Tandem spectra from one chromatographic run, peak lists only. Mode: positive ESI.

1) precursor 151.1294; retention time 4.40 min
104.0500 / 5; 108.0794 / 7; 110.9745 / 7; 116.9312 / 6; 120.0801 / 15;
121.0856 / 5; 134.0955 / 52; 135.1043 / 100; 136.1071 / 15; 151.1317 / 25

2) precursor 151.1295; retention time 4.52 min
91.0522 / 5; 107.0820 / 9; 115.0621 / 5; 120.0817 / 17; 132.0019 / 12;
134.0968 / 53; 135.1038 / 100; 136.1061 / 9; 149.1169 / 5; 151.1304 / 33

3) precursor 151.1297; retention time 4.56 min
94.0640 / 8; 107.0709 / 6; 108.0795 / 6; 111.0061 / 5; 132.0036 / 11;
134.0968 / 31; 135.1035 / 100; 136.1074 / 20; 136.9391 / 6; 151.1313 / 54

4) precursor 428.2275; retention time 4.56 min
149.0451 / 13; 177.1131 / 15; 247.9416 / 15; 272.0348 / 20; 317.9118 / 13;
321.0636 / 12; 375.9020 / 15; 382.0350 / 13; 390.9556 / 15; 428.2283 / 100

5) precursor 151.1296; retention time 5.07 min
94.0736 / 4; 107.0762 / 5; 120.0808 / 9; 132.0018 / 9; 134.0963 / 33;
135.1047 / 100; 136.1070 / 17; 148.1087 / 4; 149.1204 / 4; 151.1293 / 11

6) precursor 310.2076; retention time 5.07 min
93.9848 / 8; 198.9356 / 14; 228.0357 / 12; 245.0201 / 8; 246.0567 / 14;
246.8928 / 8; 250.0865 / 9; 250.1760 / 100; 251.1819 / 19; 292.9234 / 8

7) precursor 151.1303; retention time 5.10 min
91.0522 / 5; 106.0613 / 7; 110.0414 / 7; 120.0820 / 5; 134.0959 / 24;
135.1037 / 100; 136.1075 / 11; 137.1090 / 4; 144.9789 / 6; 151.1325 / 41

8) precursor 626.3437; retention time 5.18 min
188.9476 / 9; 409.8947 / 11; 508.3804 / 9; 530.5647 / 12; 535.4258 / 9;
540.0095 / 9; 622.0112 / 24; 623.0306 / 100; 624.0366 / 43; 626.3429 / 21

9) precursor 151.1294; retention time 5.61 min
104.0095 / 3; 106.0660 / 5; 112.0063 / 3; 120.0785 / 12; 134.0961 / 27;
135.1036 / 100; 136.1081 / 7; 136.1321 / 3; 148.1124 / 3; 151.1301 / 16

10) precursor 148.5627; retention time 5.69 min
93.0706 / 4; 100.9930 / 4; 106.0028 / 13; 119.0758 / 5; 120.0790 / 26;
124.0144 / 12; 132.0029 / 4; 134.0963 / 24; 135.1049 / 100; 147.0334 / 4

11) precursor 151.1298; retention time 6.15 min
118.0594 / 3; 120.0799 / 13; 121.0822 / 5; 134.0957 / 42; 135.1042 / 100;
136.1073 / 16; 151.1297 / 11

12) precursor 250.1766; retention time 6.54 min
123.0809 / 8; 134.9711 / 8; 140.9740 / 8; 174.9898 / 9; 181.9903 / 8;
202.9528 / 10; 205.9122 / 10; 207.1506 / 8; 219.9517 / 8; 250.1774 / 100

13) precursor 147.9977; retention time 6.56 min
91.0540 / 6; 104.0093 / 6; 106.0031 / 16; 120.0821 / 23; 123.9635 / 6;
124.0129 / 14; 132.0022 / 5; 134.0957 / 33; 135.0752 / 8; 135.1044 / 100

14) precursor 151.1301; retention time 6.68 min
120.0813 / 9; 134.0963 / 20; 135.1041 / 100; 136.1075 / 13; 151.1307 / 10

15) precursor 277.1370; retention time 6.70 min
161.0997 / 60; 178.9610 / 55; 179.9608 / 73; 194.9401 / 63; 195.9098 / 57;
201.0437 / 61; 212.9441 / 100; 213.9220 / 69; 219.0593 / 64; 242.0568 / 62

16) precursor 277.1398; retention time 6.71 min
170.9666 / 10; 192.9433 / 9; 198.9635 / 9; 201.0444 / 9; 210.9517 / 11;
212.9518 / 9; 230.9536 / 14; 242.1312 / 10; 274.0699 / 10; 277.1405 / 100

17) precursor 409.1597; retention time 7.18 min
256.9723 / 16; 266.9087 / 18; 267.8622 / 19; 317.8974 / 19; 324.8904 / 19;
325.9834 / 18; 346.9519 / 20; 359.1308 / 21; 370.2664 / 22; 409.1601 / 100

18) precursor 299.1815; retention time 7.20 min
97.1051 / 9; 158.9223 / 7; 170.0443 / 8; 192.9462 / 10; 211.1062 / 9;
214.9131 / 8; 218.9111 / 11; 257.2454 / 8; 267.9730 / 9; 299.1828 / 100

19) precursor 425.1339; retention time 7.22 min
124.9872 / 9; 137.0951 / 11; 218.9789 / 10; 251.9310 / 13; 321.9805 / 12;
351.4221 / 12; 353.1479 / 10; 378.2864 / 12; 400.4766 / 13; 425.1376 / 100

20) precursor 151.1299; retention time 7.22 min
64.9268 / 3; 107.0742 / 3; 120.0784 / 6; 121.0822 / 6; 132.0050 / 5;
133.0888 / 6; 134.0958 / 46; 135.1042 / 100; 136.1061 / 17; 151.1308 / 18

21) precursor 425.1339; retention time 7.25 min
218.9612 / 9; 237.9811 / 9; 331.2202 / 9; 332.9501 / 10; 340.9101 / 10;
364.4190 / 10; 384.2514 / 9; 396.3017 / 10; 423.1644 / 10; 425.1344 / 100

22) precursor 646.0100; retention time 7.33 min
233.1456 / 6; 298.8488 / 7; 426.9221 / 7; 467.9566 / 6; 556.3543 / 7;
569.9556 / 6; 572.0100 / 8; 643.9403 / 6; 644.0093 / 100; 646.0168 / 13

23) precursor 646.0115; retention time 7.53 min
319.1118 / 5; 384.1847 / 5; 388.8525 / 5; 455.9625 / 4; 486.0287 / 6;
496.2346 / 5; 546.9956 / 5; 583.2213 / 5; 622.0272 / 6; 644.0106 / 100

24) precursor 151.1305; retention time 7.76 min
120.0803 / 15; 122.0965 / 6; 123.0655 / 4; 133.0864 / 4; 134.0959 / 52;
135.1042 / 100; 136.1078 / 17; 151.1311 / 22

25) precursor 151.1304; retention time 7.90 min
106.0612 / 3; 108.0797 / 3; 119.0719 / 6; 120.0807 / 3; 132.0041 / 4;
134.0966 / 41; 135.1040 / 100; 136.1063 / 10; 151.1307 / 37

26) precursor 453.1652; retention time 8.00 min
130.9893 / 14; 171.9334 / 12; 225.9452 / 11; 300.8683 / 11; 308.9864 / 12;
343.8261 / 12; 396.9868 / 11; 406.0391 / 11; 409.4953 / 12; 453.1653 / 100

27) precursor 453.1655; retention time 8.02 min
312.0093 / 6; 313.8859 / 6; 337.9653 / 7; 360.2514 / 8; 368.4148 / 6;
413.1846 / 7; 422.9015 / 7; 426.9260 / 6; 435.0820 / 6; 453.1659 / 100

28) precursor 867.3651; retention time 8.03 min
323.2205 / 3; 437.1918 / 7; 439.9525 / 5; 453.1659 / 100; 454.1662 / 27;
455.1656 / 14; 509.4261 / 4; 596.9266 / 4; 645.0237 / 4; 658.8963 / 5

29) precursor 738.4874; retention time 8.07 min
195.9267 / 7; 437.1937 / 100; 437.3914 / 7; 438.1965 / 30; 439.1999 / 20;
499.8815 / 6; 568.1281 / 6; 644.0158 / 7; 649.8655 / 7; 714.9108 / 6

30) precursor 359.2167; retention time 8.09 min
161.8688 / 8; 217.8846 / 7; 239.8791 / 8; 240.9455 / 9; 251.9847 / 8;
259.1751 / 8; 331.2092 / 8; 343.2400 / 8; 348.2617 / 7; 359.2172 / 100

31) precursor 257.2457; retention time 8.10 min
101.9460 / 100; 106.0715 / 78; 114.9468 / 81; 149.9844 / 93; 153.0392 / 82;
158.9315 / 89; 173.0652 / 95; 191.0187 / 84; 212.9163 / 85; 220.9003 / 77

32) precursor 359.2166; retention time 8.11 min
101.9453 / 7; 222.9133 / 7; 269.9411 / 7; 287.9883 / 9; 295.9696 / 7;
310.0965 / 7; 312.9843 / 7; 325.9567 / 9; 357.2021 / 17; 359.2181 / 100

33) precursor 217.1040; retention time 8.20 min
100.9890 / 11; 133.9326 / 8; 147.0448 / 13; 157.0885 / 9; 174.9950 / 14;
187.1163 / 12; 188.0922 / 13; 197.0983 / 14; 201.0206 / 9; 217.1065 / 100

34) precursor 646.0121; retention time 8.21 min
336.8833 / 10; 365.1371 / 11; 389.8658 / 11; 430.9573 / 11; 447.1030 / 9;
529.9458 / 10; 546.9305 / 11; 608.8942 / 12; 624.4917 / 11; 644.0113 / 100

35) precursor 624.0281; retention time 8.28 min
289.9387 / 3; 336.9610 / 3; 393.9731 / 9; 413.9783 / 4; 455.9859 / 6;
475.9962 / 6; 477.9937 / 8; 540.0044 / 18; 558.0178 / 9; 622.0277 / 100

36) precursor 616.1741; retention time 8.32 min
222.9457 / 13; 420.8331 / 13; 492.4820 / 18; 511.9581 / 13; 539.9895 / 14;
553.9293 / 14; 556.8983 / 14; 557.1648 / 100; 558.1602 / 21; 616.1745 / 93

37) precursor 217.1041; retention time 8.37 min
105.0335 / 100; 147.9811 / 25; 160.9900 / 60; 161.9931 / 14; 179.0008 / 84;
195.0509 / 46; 197.0154 / 61; 206.1064 / 14; 215.0211 / 35; 217.1022 / 62

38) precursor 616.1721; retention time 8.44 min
273.8460 / 14; 375.8821 / 14; 414.4073 / 14; 555.1569 / 16; 557.1608 / 80;
558.1655 / 45; 559.0986 / 15; 559.1566 / 18; 614.1800 / 16; 616.1785 / 100

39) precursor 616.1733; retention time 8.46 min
280.9458 / 11; 337.0980 / 16; 498.1530 / 16; 499.1518 / 15; 556.1683 / 9;
557.1628 / 59; 558.1622 / 31; 559.1746 / 21; 614.1813 / 12; 616.1725 / 100

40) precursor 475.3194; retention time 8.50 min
107.9696 / 12; 172.9422 / 11; 224.9292 / 10; 264.2456 / 11; 284.9328 / 10;
289.1611 / 11; 332.0025 / 12; 434.2603 / 14; 443.0050 / 10; 475.3239 / 100

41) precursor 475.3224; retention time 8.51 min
145.0964 / 13; 166.0837 / 10; 198.9803 / 12; 256.9752 / 12; 315.9414 / 11;
344.9379 / 10; 402.9612 / 12; 423.4010 / 12; 461.9314 / 13; 475.3246 / 100

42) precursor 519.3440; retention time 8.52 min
258.9602 / 12; 348.4137 / 10; 368.3651 / 10; 372.2485 / 12; 397.2209 / 9;
407.1669 / 11; 437.9427 / 10; 471.4415 / 12; 509.1028 / 12; 519.3463 / 100

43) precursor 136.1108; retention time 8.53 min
120.0804 / 11; 121.0901 / 17; 122.0916 / 8; 128.9812 / 11; 134.0916 / 5;
136.1116 / 100

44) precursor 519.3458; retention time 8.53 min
341.4171 / 13; 382.9063 / 10; 427.3581 / 10; 439.3935 / 10; 463.4213 / 9;
472.1203 / 10; 490.9112 / 10; 500.2416 / 11; 517.3084 / 13; 519.3482 / 100

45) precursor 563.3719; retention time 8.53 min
342.3702 / 12; 348.1872 / 15; 359.2210 / 13; 370.9059 / 12; 435.8505 / 11;
472.0468 / 12; 489.8359 / 14; 495.3927 / 13; 520.0098 / 12; 563.3725 / 100

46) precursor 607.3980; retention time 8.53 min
174.0511 / 11; 285.8307 / 11; 349.8343 / 15; 364.3959 / 15; 414.7599 / 12;
481.0224 / 11; 505.3245 / 13; 551.9103 / 13; 557.8477 / 14; 607.3979 / 100

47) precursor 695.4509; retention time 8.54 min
377.9184 / 15; 404.9172 / 16; 480.7344 / 17; 518.1688 / 16; 580.1399 / 15;
616.1495 / 15; 646.2983 / 15; 646.9351 / 15; 674.8439 / 20; 695.4483 / 100

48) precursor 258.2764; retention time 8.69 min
134.9503 / 21; 138.9750 / 15; 167.0779 / 14; 173.9514 / 18; 195.0751 / 16;
219.9841 / 20; 237.9195 / 16; 238.9766 / 15; 256.2635 / 15; 258.2774 / 100

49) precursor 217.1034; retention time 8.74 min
123.0368 / 12; 147.1172 / 11; 163.0762 / 11; 186.9479 / 13; 197.9291 / 13;
198.9889 / 12; 206.9245 / 11; 214.9831 / 11; 215.1232 / 10; 217.1057 / 100

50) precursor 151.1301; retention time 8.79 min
120.0809 / 8; 134.0972 / 35; 135.1040 / 100; 136.1069 / 11; 148.1124 / 3;
151.1317 / 18

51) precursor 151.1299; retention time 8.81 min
120.0806 / 16; 134.0962 / 43; 135.1044 / 100; 136.1069 / 14; 151.1312 / 24

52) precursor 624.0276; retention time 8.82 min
331.9552 / 4; 333.9456 / 3; 393.9675 / 5; 395.9708 / 4; 455.9837 / 5;
475.9891 / 5; 477.9909 / 5; 540.0037 / 10; 558.0154 / 9; 622.0295 / 100

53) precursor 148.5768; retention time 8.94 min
106.0048 / 3; 106.0644 / 4; 115.0602 / 3; 120.0794 / 9; 122.0982 / 4;
124.0137 / 7; 132.0804 / 4; 134.0964 / 35; 135.1041 / 100; 136.1060 / 7

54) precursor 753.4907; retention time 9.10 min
344.0811 / 14; 374.9800 / 11; 397.0308 / 15; 456.3878 / 16; 475.2825 / 11;
581.1280 / 11; 593.7609 / 12; 630.8192 / 16; 746.0202 / 15; 753.4958 / 100

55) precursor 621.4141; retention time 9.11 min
393.9695 / 15; 413.9781 / 13; 415.9730 / 17; 455.9878 / 21; 475.9942 / 16;
477.9910 / 30; 540.0062 / 55; 541.0051 / 11; 558.0125 / 22; 621.4183 / 100

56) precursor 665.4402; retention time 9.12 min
142.0418 / 8; 233.0725 / 8; 353.9561 / 7; 368.8083 / 8; 428.8078 / 7;
593.3780 / 9; 617.0098 / 10; 620.6089 / 9; 622.9413 / 8; 665.4444 / 100

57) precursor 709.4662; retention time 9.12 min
154.0181 / 14; 197.0761 / 13; 283.2760 / 11; 299.0074 / 12; 341.2151 / 19;
443.1815 / 11; 623.9899 / 12; 639.8790 / 11; 643.7613 / 12; 709.4686 / 100

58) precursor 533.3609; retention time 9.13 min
193.9815 / 5; 222.9697 / 4; 228.9830 / 5; 230.2255 / 4; 270.9884 / 5;
271.2342 / 4; 365.9820 / 4; 429.8634 / 4; 494.9501 / 5; 533.3649 / 100

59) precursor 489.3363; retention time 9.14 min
219.9783 / 7; 267.9534 / 7; 304.3653 / 7; 395.4739 / 7; 402.4064 / 6;
408.0874 / 6; 416.9924 / 7; 422.8979 / 6; 435.8964 / 8; 489.3388 / 100

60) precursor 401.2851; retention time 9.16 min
107.0865 / 11; 175.9151 / 10; 265.1396 / 11; 269.9378 / 10; 274.2547 / 10;
330.9303 / 11; 347.9943 / 10; 359.9987 / 12; 367.9950 / 14; 401.2891 / 100

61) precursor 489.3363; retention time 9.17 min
226.9367 / 13; 267.8719 / 12; 313.0017 / 10; 393.4027 / 11; 414.8939 / 10;
416.0581 / 9; 426.9017 / 10; 440.6670 / 11; 443.6633 / 13; 489.3390 / 100

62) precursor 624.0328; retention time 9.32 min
291.9379 / 3; 351.9657 / 4; 393.9705 / 4; 415.9755 / 4; 455.9907 / 6;
477.9917 / 4; 540.0070 / 12; 622.0287 / 100

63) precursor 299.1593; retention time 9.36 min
103.0758 / 17; 156.8866 / 14; 178.0545 / 17; 183.9664 / 14; 209.1348 / 15;
258.2797 / 20; 259.2873 / 17; 274.0999 / 14; 297.0697 / 15; 299.1619 / 100

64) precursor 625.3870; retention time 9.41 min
247.9293 / 7; 274.9351 / 8; 456.9973 / 9; 457.9839 / 7; 475.9830 / 7;
478.9954 / 7; 540.0034 / 11; 622.0297 / 100; 623.0312 / 46; 625.3899 / 21

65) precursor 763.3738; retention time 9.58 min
146.9804 / 8; 221.0547 / 5; 321.1435 / 16; 365.1352 / 9; 421.2318 / 100;
422.2346 / 25; 423.2372 / 4

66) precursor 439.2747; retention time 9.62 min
128.9836 / 16; 149.0572 / 19; 238.9338 / 20; 259.0086 / 16; 335.0378 / 18;
346.9149 / 16; 388.8961 / 16; 405.4985 / 18; 435.5019 / 19; 439.2780 / 100

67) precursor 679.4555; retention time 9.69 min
102.0679 / 5; 288.9042 / 4; 338.1107 / 10; 338.1851 / 4; 365.1356 / 20;
451.2705 / 4; 488.0977 / 6; 505.3604 / 5; 559.2919 / 4; 679.4592 / 100

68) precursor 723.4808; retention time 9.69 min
107.9656 / 12; 212.1387 / 13; 363.8416 / 11; 365.1352 / 14; 366.1381 / 16;
381.1038 / 43; 407.2154 / 14; 550.3337 / 14; 684.4009 / 12; 723.4816 / 100

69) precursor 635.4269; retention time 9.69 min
229.9326 / 8; 291.2057 / 8; 365.1358 / 23; 366.1312 / 8; 450.0749 / 8;
500.0326 / 8; 595.8654 / 10; 604.0962 / 9; 610.8948 / 10; 635.4333 / 100

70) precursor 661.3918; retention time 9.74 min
298.6736 / 15; 341.2138 / 27; 342.2110 / 15; 359.2137 / 15; 431.9579 / 17;
474.9139 / 14; 526.9266 / 14; 558.4169 / 17; 617.3558 / 15; 661.3935 / 100

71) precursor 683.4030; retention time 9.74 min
243.1048 / 12; 243.1482 / 12; 287.1749 / 12; 341.2078 / 65; 342.2125 / 30;
365.1373 / 71; 366.1367 / 19; 438.0555 / 13; 488.0143 / 12; 683.4051 / 100

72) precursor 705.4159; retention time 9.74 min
121.0646 / 8; 184.0713 / 12; 365.1353 / 100; 366.1386 / 21; 399.1870 / 9;
414.9872 / 9; 564.5286 / 12; 644.0134 / 31; 668.1398 / 9; 705.4149 / 21

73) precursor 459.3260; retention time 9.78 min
162.9492 / 3; 173.0785 / 3; 253.1772 / 3; 265.1396 / 3; 291.8480 / 3;
333.0699 / 3; 352.1500 / 3; 413.9258 / 3; 420.1766 / 3; 459.3286 / 100

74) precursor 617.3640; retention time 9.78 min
155.0969 / 13; 227.9362 / 16; 230.1380 / 13; 287.6813 / 13; 353.2040 / 15;
361.1665 / 17; 365.3960 / 15; 505.8484 / 15; 540.0055 / 14; 617.3658 / 100

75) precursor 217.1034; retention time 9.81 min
117.0689 / 14; 128.9926 / 10; 132.9006 / 14; 143.0827 / 9; 174.0171 / 8;
187.0920 / 14; 189.0407 / 10; 204.9567 / 11; 212.9221 / 10; 217.1038 / 100

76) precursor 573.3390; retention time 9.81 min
157.0936 / 11; 219.8987 / 11; 238.9645 / 13; 251.1419 / 11; 331.1839 / 13;
333.7168 / 11; 505.9693 / 11; 511.8912 / 13; 570.3338 / 11; 573.3416 / 100

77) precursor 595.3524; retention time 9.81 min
121.0712 / 11; 191.1040 / 13; 220.9269 / 11; 507.1742 / 10; 528.9159 / 11;
544.0955 / 11; 548.8922 / 12; 592.8644 / 12; 593.3841 / 11; 595.3533 / 100

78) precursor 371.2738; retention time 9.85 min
223.9038 / 5; 227.8791 / 5; 228.1646 / 6; 230.9780 / 5; 270.9884 / 5;
311.1946 / 5; 346.1923 / 6; 349.0160 / 6; 350.9670 / 5; 371.2755 / 100

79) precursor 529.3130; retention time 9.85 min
254.2105 / 11; 320.1332 / 11; 360.3688 / 10; 405.7870 / 11; 426.8565 / 17;
455.7546 / 10; 509.0313 / 13; 526.8328 / 11; 527.4824 / 11; 529.3147 / 100

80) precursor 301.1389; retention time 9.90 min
96.0859 / 15; 119.9612 / 16; 125.0939 / 13; 151.1149 / 14; 199.1489 / 13;
218.9257 / 12; 235.1189 / 16; 241.1536 / 16; 258.2787 / 16; 301.1402 / 100

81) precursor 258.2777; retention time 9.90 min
133.0864 / 9; 137.0601 / 8; 174.9002 / 9; 200.9899 / 11; 209.0713 / 10;
222.1383 / 11; 224.0675 / 9; 237.0208 / 10; 256.2930 / 10; 258.2800 / 100

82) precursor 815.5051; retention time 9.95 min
167.0676 / 12; 184.0724 / 50; 194.1145 / 12; 244.9514 / 12; 275.1584 / 15;
287.1781 / 13; 628.0628 / 12; 633.8868 / 12; 813.6852 / 29; 815.5114 / 100

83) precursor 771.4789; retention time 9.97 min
512.9993 / 8; 522.8867 / 8; 553.8221 / 7; 617.3607 / 7; 645.2012 / 7;
686.8398 / 7; 706.4219 / 7; 742.9522 / 8; 762.8406 / 8; 771.4845 / 100

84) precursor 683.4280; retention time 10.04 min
243.1139 / 6; 315.9379 / 5; 327.2306 / 7; 359.2172 / 5; 381.3540 / 7;
424.9382 / 6; 639.0179 / 5; 645.0239 / 5; 646.9662 / 5; 683.4324 / 100

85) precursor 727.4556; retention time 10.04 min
244.1328 / 8; 261.9473 / 8; 308.2956 / 9; 419.1773 / 11; 456.2133 / 8;
579.2820 / 8; 589.5394 / 8; 594.7698 / 8; 643.9982 / 9; 727.4576 / 100

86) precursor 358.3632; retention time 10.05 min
156.0848 / 9; 202.9528 / 10; 219.9428 / 8; 316.9256 / 8; 324.9224 / 10;
332.1513 / 8; 340.3531 / 12; 341.3572 / 10; 356.2060 / 12; 358.3655 / 100

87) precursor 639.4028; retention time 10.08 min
229.9416 / 5; 298.9590 / 5; 337.1030 / 5; 469.2016 / 5; 521.3085 / 6;
579.5935 / 7; 582.3998 / 6; 612.0462 / 6; 623.4328 / 5; 639.4052 / 100

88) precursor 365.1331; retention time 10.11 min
168.8886 / 18; 207.1563 / 15; 208.9507 / 14; 257.0327 / 16; 279.9228 / 14;
325.2145 / 14; 339.2142 / 26; 345.0747 / 16; 363.2608 / 20; 365.1354 / 100

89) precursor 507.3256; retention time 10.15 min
167.0600 / 6; 171.0689 / 5; 190.8922 / 5; 192.1813 / 5; 199.0985 / 10;
246.1023 / 5; 381.1835 / 5; 382.1826 / 5; 421.2275 / 13; 507.3283 / 100

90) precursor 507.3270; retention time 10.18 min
115.0386 / 4; 183.0956 / 4; 200.0995 / 6; 249.9640 / 5; 259.1143 / 5;
342.9157 / 5; 421.2116 / 4; 434.9124 / 4; 466.9415 / 5; 507.3294 / 100

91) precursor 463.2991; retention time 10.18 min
177.1156 / 6; 216.1022 / 10; 288.0052 / 6; 323.9190 / 6; 337.1620 / 7;
397.1694 / 6; 413.4846 / 7; 420.1725 / 7; 458.9085 / 6; 463.3029 / 100

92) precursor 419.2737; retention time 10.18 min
127.0404 / 10; 141.0545 / 10; 144.9887 / 9; 149.0256 / 9; 245.2198 / 9;
277.8723 / 9; 389.8425 / 9; 404.7935 / 13; 408.7753 / 11; 419.2772 / 100

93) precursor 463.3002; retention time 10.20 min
111.0458 / 8; 125.0584 / 8; 186.0888 / 9; 199.0966 / 8; 271.9032 / 7;
375.9789 / 8; 377.1932 / 11; 433.2619 / 10; 443.0557 / 7; 463.3033 / 100

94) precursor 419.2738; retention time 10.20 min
210.9721 / 5; 240.0147 / 8; 293.1402 / 7; 297.2308 / 7; 372.9672 / 7;
375.2235 / 6; 399.2984 / 8; 406.9143 / 6; 416.3794 / 6; 419.2778 / 100

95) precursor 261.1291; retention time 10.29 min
107.0803 / 10; 164.9445 / 10; 174.0880 / 11; 175.8044 / 12; 204.1512 / 14;
206.9274 / 12; 232.9270 / 11; 245.0606 / 12; 259.2799 / 20; 261.1293 / 100

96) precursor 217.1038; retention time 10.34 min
100.9891 / 9; 114.9169 / 6; 161.9498 / 6; 175.0039 / 10; 184.9801 / 9;
185.0992 / 6; 193.0072 / 11; 198.9637 / 8; 217.1039 / 100

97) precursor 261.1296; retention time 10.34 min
119.9570 / 10; 140.9221 / 12; 146.0929 / 10; 147.1197 / 12; 197.1320 / 10;
203.1401 / 13; 221.1495 / 14; 242.9187 / 10; 259.2861 / 30; 261.1317 / 100

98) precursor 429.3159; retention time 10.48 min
200.9532 / 10; 266.9734 / 8; 311.2897 / 23; 312.2941 / 8; 321.1628 / 8;
327.1215 / 8; 329.8737 / 9; 341.1743 / 8; 389.2097 / 11; 429.3180 / 100

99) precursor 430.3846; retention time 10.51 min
140.9409 / 15; 301.2275 / 15; 311.2946 / 100; 312.2983 / 25; 385.2933 / 16;
399.7715 / 15; 417.8744 / 16; 422.3083 / 17; 428.3212 / 16; 430.3904 / 65

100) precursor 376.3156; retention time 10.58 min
135.0821 / 11; 211.1021 / 11; 255.9395 / 11; 267.2045 / 12; 284.9531 / 12;
287.9475 / 15; 326.8697 / 11; 332.3726 / 16; 361.0754 / 12; 376.3173 / 100

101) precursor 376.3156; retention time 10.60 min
214.9334 / 13; 268.9054 / 12; 280.9193 / 19; 309.2046 / 11; 311.0365 / 14;
311.1944 / 13; 319.9443 / 11; 321.7089 / 12; 328.9094 / 15; 376.3162 / 100

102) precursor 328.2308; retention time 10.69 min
119.0997 / 18; 203.9976 / 19; 214.9247 / 20; 229.1065 / 15; 249.2154 / 23;
286.1842 / 19; 286.3091 / 37; 287.3031 / 21; 298.8870 / 19; 328.2293 / 100

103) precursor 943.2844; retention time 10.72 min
322.2720 / 100; 325.2920 / 10; 327.2258 / 9; 370.8790 / 9; 490.8802 / 10;
590.9657 / 9; 631.9139 / 10; 644.0016 / 16; 831.8448 / 9; 885.3667 / 11

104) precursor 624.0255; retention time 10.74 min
269.9356 / 4; 331.9522 / 4; 351.9578 / 4; 393.9681 / 5; 415.9724 / 3;
475.9928 / 6; 477.9868 / 4; 540.0063 / 16; 558.0147 / 4; 622.0276 / 100

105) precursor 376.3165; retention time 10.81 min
105.0694 / 6; 200.9560 / 4; 206.9873 / 4; 251.8865 / 5; 313.2058 / 4;
335.8940 / 4; 343.9849 / 5; 346.2068 / 4; 374.3557 / 4; 376.3182 / 100

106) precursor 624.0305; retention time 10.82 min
455.9930 / 3; 475.9941 / 5; 477.9887 / 4; 540.0034 / 11; 558.0150 / 3;
622.0289 / 100

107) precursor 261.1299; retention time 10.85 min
105.0694 / 9; 130.9984 / 8; 140.8913 / 6; 167.0470 / 8; 191.0268 / 8;
218.9640 / 12; 222.1798 / 10; 222.8923 / 8; 254.9502 / 7; 261.1303 / 100

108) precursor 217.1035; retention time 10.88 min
128.9888 / 11; 129.9119 / 12; 135.0775 / 10; 161.0872 / 14; 174.9661 / 10;
174.9924 / 8; 177.0917 / 11; 201.1000 / 11; 215.1698 / 11; 217.1048 / 100

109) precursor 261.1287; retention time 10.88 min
142.9778 / 10; 162.9491 / 10; 185.8878 / 10; 202.9925 / 9; 216.9308 / 7;
229.0733 / 6; 242.2706 / 6; 259.0898 / 9; 259.2822 / 8; 261.1299 / 100

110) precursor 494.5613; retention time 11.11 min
160.9257 / 8; 242.2811 / 7; 284.9702 / 7; 311.0297 / 9; 334.8265 / 6;
411.9643 / 6; 427.3214 / 6; 459.0023 / 8; 469.8920 / 6; 494.5644 / 100

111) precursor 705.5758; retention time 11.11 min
184.0739 / 100; 284.1141 / 10; 468.8658 / 9; 563.5508 / 14; 592.8886 / 9;
624.7559 / 11; 644.0038 / 20; 662.5343 / 10; 696.9329 / 9; 703.5669 / 11

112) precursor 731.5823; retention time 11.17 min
184.0733 / 100; 226.9637 / 14; 308.3010 / 17; 525.4018 / 14; 550.8894 / 14;
591.5712 / 18; 645.7977 / 13; 661.4894 / 17; 706.0410 / 12; 707.1308 / 13

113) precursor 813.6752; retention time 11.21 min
124.9970 / 12; 184.0724 / 100; 185.0722 / 17; 257.2020 / 9; 374.3175 / 10;
440.8759 / 10; 443.8394 / 11; 613.8942 / 10; 775.4852 / 11; 813.6844 / 35

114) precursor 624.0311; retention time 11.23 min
289.9443 / 4; 393.9707 / 3; 413.9732 / 8; 415.9789 / 4; 475.9965 / 5;
477.9914 / 4; 540.0051 / 10; 558.0157 / 8; 622.0295 / 100; 624.0313 / 4

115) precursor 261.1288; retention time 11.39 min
107.9697 / 78; 121.8827 / 74; 135.9324 / 55; 136.0577 / 55; 203.1400 / 78;
216.1635 / 79; 217.1449 / 74; 258.2722 / 79; 259.0872 / 66; 259.2903 / 100

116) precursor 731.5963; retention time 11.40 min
184.0741 / 100; 185.0775 / 12; 267.0549 / 14; 373.9555 / 13; 543.7888 / 18;
563.5499 / 14; 589.5595 / 18; 590.5450 / 12; 663.1641 / 13; 731.5953 / 24

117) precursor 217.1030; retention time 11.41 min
105.0715 / 6; 129.9754 / 6; 132.9693 / 7; 146.9941 / 5; 147.0882 / 6;
165.0032 / 9; 174.9977 / 6; 196.1049 / 9; 199.1208 / 7; 217.1061 / 100

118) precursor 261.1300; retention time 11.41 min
107.0844 / 8; 174.9162 / 11; 194.9361 / 10; 200.1272 / 9; 217.8816 / 9;
221.1457 / 10; 238.1283 / 9; 245.0978 / 10; 259.0917 / 10; 261.1299 / 100

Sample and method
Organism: Fusobacterium nucleatum
MS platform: maXis
Sample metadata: material: biofilm extract
Dataset: LCMS data from oral isolates during in vitro metabolism of sugar and lactate
